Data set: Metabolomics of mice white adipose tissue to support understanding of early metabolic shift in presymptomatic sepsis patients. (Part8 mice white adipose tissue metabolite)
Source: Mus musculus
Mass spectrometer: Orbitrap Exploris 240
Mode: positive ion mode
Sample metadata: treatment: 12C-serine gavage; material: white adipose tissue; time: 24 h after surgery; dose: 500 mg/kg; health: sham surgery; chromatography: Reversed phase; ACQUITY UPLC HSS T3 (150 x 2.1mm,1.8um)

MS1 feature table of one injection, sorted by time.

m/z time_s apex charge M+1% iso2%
225.185 774 6.3e4 - - -
716.437 774 6.3e4 - - -
148.977 774 6.0e4 - - -
380.301 774 5.4e4 - - -
159.946 774 5.4e4 - - -
716.552 774 8.1e4 - - -
587.868 774 5.8e4 - - -
265.253 774 5.7e4 - - -
115.038 775 1.3e5 - - -
380.337 775 7.7e4 - - -
315.253 775 6.8e4 - - -
246.178 775 6.5e4 - - -
133.961 775 5.9e4 - - -
253.142 776 7.8e4 - - -
454.767 776 7.3e4 - - -
760.463 776 7.2e4 - - -
701.409 776 6.5e4 - - -
452.394 776 3.3e5 1 26 -
304.261 776 2.8e5 - - -
172.170 776 7.1e4 - - -
645.400 776 5.7e4 - - -
229.143 777 5.9e4 - - -
491.309 777 9.4e4 - - -
86.060 777 9.0e4 - - -
127.075 777 7.2e4 - - -
391.342 777 6.6e4 - - -
471.796 777 6.1e4 - - -
347.126 777 6.0e4 - - -
168.102 777 5.4e4 - - -
143.070 778 7.6e4 - - -
328.012 778 6.4e4 - - -
197.117 778 6.4e4 - - -
595.371 778 6.0e4 - - -
408.368 779 1.6e5 - - -
115.039 779 1.2e5 - - -
245.051 779 5.7e4 - - -
183.174 779 7.8e4 - - -
187.096 779 6.9e4 - - -
440.268 779 6.8e4 - - -
397.272 779 6.6e4 - - -
137.132 779 5.1e4 - - -
557.348 780 1.1e5 - - -
97.101 780 7.8e4 - - -
148.097 780 7.1e4 - - -
522.597 780 6.1e4 - - -
288.290 780 5.5e4 - - -
683.543 781 4.5e5 1 41 -
357.280 781 1.4e5 - - -
393.278 781 1.0e5 - - -
373.310 781 8.4e4 - - -
804.489 781 7.9e4 - - -
565.855 781 7.8e4 - - -
88.022 781 7.3e4 - - -
422.803 781 6.1e4 - - -
362.326 781 3.8e5 1 23 -
239.237 781 3.4e5 - - -
379.262 781 1.7e5 - - -
257.247 781 1.3e5 - - -
631.392 781 9.1e4 - - -
136.990 781 8.4e4 - - -
143.107 781 7.4e4 - - -
267.268 781 5.7e4 - - -
374.307 782 3.0e5 1 28 -
388.323 782 1.5e5 - - -
760.581 782 8.7e4 - - -
518.812 782 6.9e4 - - -
326.147 782 6.4e4 - - -
185.154 782 6.4e4 - - -
71.049 782 5.5e4 - - -
343.296 783 7.1e4 - - -
89.964 783 7.1e4 - - -
148.977 783 6.0e4 - - -
177.956 783 7.8e4 - - -
253.143 783 7.3e4 - - -
246.178 783 7.1e4 - - -
608.385 783 6.9e4 - - -
268.227 783 6.3e4 - - -
129.048 783 6.0e4 - - -
336.326 783 5.9e4 - - -
584.473 784 2.0e5 1 35 -
477.301 784 9.6e4 - - -
528.768 784 7.7e4 - - -
67.054 784 6.5e4 - - -
106.086 784 6.2e4 - - -
158.962 784 6.0e4 - - -
233.175 784 6.0e4 - - -
270.279 785 1.7e5 - - -
439.204 785 9.2e4 - - -
195.101 785 6.3e4 - - -
533.341 785 5.9e4 - - -
760.464 785 8.2e4 - - -
469.295 785 8.0e4 - - -
84.044 785 7.9e4 - - -
448.350 785 7.4e4 - - -
152.969 785 6.6e4 - - -
701.410 785 6.0e4 - - -
184.133 786 7.4e4 - - -
215.126 786 7.3e4 - - -
153.127 787 8.0e4 - - -
73.969 787 6.4e4 - - -
